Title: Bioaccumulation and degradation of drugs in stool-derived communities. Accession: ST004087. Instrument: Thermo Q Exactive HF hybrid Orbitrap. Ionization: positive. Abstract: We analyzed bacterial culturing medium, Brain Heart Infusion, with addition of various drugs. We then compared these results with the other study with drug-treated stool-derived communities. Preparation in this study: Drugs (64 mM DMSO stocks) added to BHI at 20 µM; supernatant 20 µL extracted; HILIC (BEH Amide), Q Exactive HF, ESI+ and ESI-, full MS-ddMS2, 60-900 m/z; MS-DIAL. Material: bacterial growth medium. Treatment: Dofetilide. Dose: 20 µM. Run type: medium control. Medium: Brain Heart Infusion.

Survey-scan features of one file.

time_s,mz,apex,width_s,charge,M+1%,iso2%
180,376.1465,6.5e5,3,-,-,-
180,695.3429,6.3e5,2,2,98,-
180,225.6448,6.1e5,2,-,-,-
180,418.2294,5.8e5,3,-,-,-
180,291.1742,5.5e5,2,-,-,-
180,406.1576,5.2e5,3,-,-,-
180,287.1481,4.8e5,2,-,-,-
180,588.2923,4.3e5,2,1,53,-
180,340.1982,4.0e5,3,-,-,-
180,414.2588,3.8e5,2,-,-,-
180,548.2924,3.6e5,2,-,-,-
180,62.0395,3.4e5,2,-,-,-
181,266.1788,2.5e6,2,2,24,-
181,333.1883,1.8e6,3,-,-,-
181,294.1483,1.5e6,2,-,-,-
181,473.2725,1.2e6,3,1,29,-
181,230.1681,7.6e5,3,-,-,-
181,429.2461,7.3e5,2,-,-,-
181,244.1716,7.0e5,3,-,-,-
181,322.1545,6.7e5,2,-,-,-
181,287.2443,5.7e5,3,-,-,-
181,459.3291,5.3e5,2,-,-,-
181,445.3135,4.1e5,4,-,-,-
181,311.6871,3.5e5,3,-,-,-
181,285.6895,3.4e5,3,-,-,-
181,270.1198,2.9e6,3,1,14,-
181,338.5130,1.9e6,3,3,56,-
181,649.8197,1.7e6,3,2,60,-
181,251.1666,1.7e6,3,-,-,-
181,361.1831,1.7e6,3,-,-,-
181,194.6497,1.6e6,4,-,-,-
181,346.2088,1.1e6,5,-,-,-
181,163.1078,1.1e6,3,-,-,-
181,523.7533,8.9e5,3,2,61,-
181,374.2147,8.0e5,4,-,-,-
181,349.2073,7.7e5,3,-,-,-
181,237.1759,7.4e5,2,-,-,-
181,223.1603,6.0e5,4,-,-,-
181,323.2000,5.2e5,3,-,-,-
181,418.2046,5.1e5,4,-,-,-
